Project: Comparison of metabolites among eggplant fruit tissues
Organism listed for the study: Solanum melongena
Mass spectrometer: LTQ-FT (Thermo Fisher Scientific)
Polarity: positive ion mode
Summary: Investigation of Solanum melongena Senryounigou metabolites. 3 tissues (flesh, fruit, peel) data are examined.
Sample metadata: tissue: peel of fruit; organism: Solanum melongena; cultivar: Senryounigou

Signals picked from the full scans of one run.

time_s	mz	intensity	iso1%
1183	1299.331	1.2e4	58
1185	709.746	6.6e3	-
1185	741.265	5.0e3	-
1190	785.121	4.8e4	-
1190	785.522	4.8e4	-
1190	785.321	4.7e4	-
1190	981.150	4.5e4	132
1190	785.722	3.5e4	-
1190	980.899	3.4e4	176
1190	784.920	2.4e4	75
1190	981.120	7.9e3	-
1190	785.347	7.3e3	-
1190	981.467	6.5e3	-
1190	981.187	5.8e3	-
1195	1227.390	2.1e4	52
1195	999.159	1.5e4	-
1195	235.180	1.3e4	-
1195	799.528	1.2e4	-
1195	998.910	1.2e4	-
1200	1213.334	4.9e3	-
1200	707.182	4.5e3	49
1202	1213.375	2.4e4	59
1202	369.118	1.3e4	-
1202	1229.407	1.2e4	-
1202	811.419	8.2e3	-
1202	1133.362	4.7e3	-
1213	709.745	3.4e4	77
1213	1451.516	5.8e3	-
1213	709.763	5.1e3	-
1215	1241.321	1.0e4	81
1218	235.180	1.2e4	-
1221	1299.329	3.4e4	70
1221	1348.380	8.0e3	-
1221	1299.279	4.7e3	47
1223	570.318	5.0e3	-
1223	1299.391	4.9e3	-
1231	709.745	2.4e4	79
1231	1436.500	1.3e4	75
1234	1169.369	5.6e3	83
1236	1227.391	3.2e4	65
1239	600.328	1.1e4	29
1244	1161.863	6.1e3	131
1252	1299.330	2.1e4	65
1252	235.180	1.2e4	-
1255	680.743	1.3e4	52
1257	595.166	4.9e4	18
1257	595.142	7.8e3	-
1260	1450.512	3.0e4	82
1260	709.745	2.5e4	79
1260	725.760	8.7e3	98
1265	1168.870	1.1e4	93
1279	517.135	6.0e3	-
1282	470.203	6.2e3	-
1292	1197.869	9.5e3	121
1292	1197.896	5.8e3	-
1298	235.180	1.4e4	15
1301	810.416	1.6e4	-
1301	1214.421	1.2e4	75
1306	1299.330	5.2e3	62
1311	810.918	1.3e4	-
1325	517.134	1.3e5	26
1325	517.144	1.7e4	-
1325	499.123	1.1e4	36
1325	1033.263	1.1e4	-
1325	1050.288	9.7e3	45
1325	258.565	6.6e3	-
1325	258.563	4.7e3	-
1327	378.035	1.1e4	-
1330	380.032	8.8e3	-
1338	330.134	1.5e4	-
1351	1047.538	3.5e4	58
1351	773.194	7.8e3	-
1351	1047.465	5.1e3	60
1351	1082.577	5.0e3	-
1363	1048.572	4.5e3	-
1365	1031.543	7.3e5	54
1365	1031.580	1.1e5	42
1365	515.755	3.4e4	52
1365	515.764	3.2e4	58
1365	515.773	2.7e4	40
1365	1033.518	1.4e4	-
1365	235.180	1.3e4	19
1365	515.791	1.2e4	36
1365	343.849	1.0e4	-
1365	885.485	9.4e3	53
1365	1031.338	9.4e3	156
1365	515.729	7.3e3	46
1365	1032.689	5.9e3	-
1365	343.837	5.8e3	-
1365	343.852	5.8e3	-
1365	515.738	5.5e3	70
1365	1032.723	5.4e3	-
1365	1040.556	5.2e3	-
1365	343.833	5.2e3	-
1365	515.783	4.9e3	79
1365	1033.050	4.7e3	-
1365	739.427	4.5e3	54
1365	515.720	4.4e3	-
1367	380.032	1.0e4	-
1367	457.207	6.2e3	-
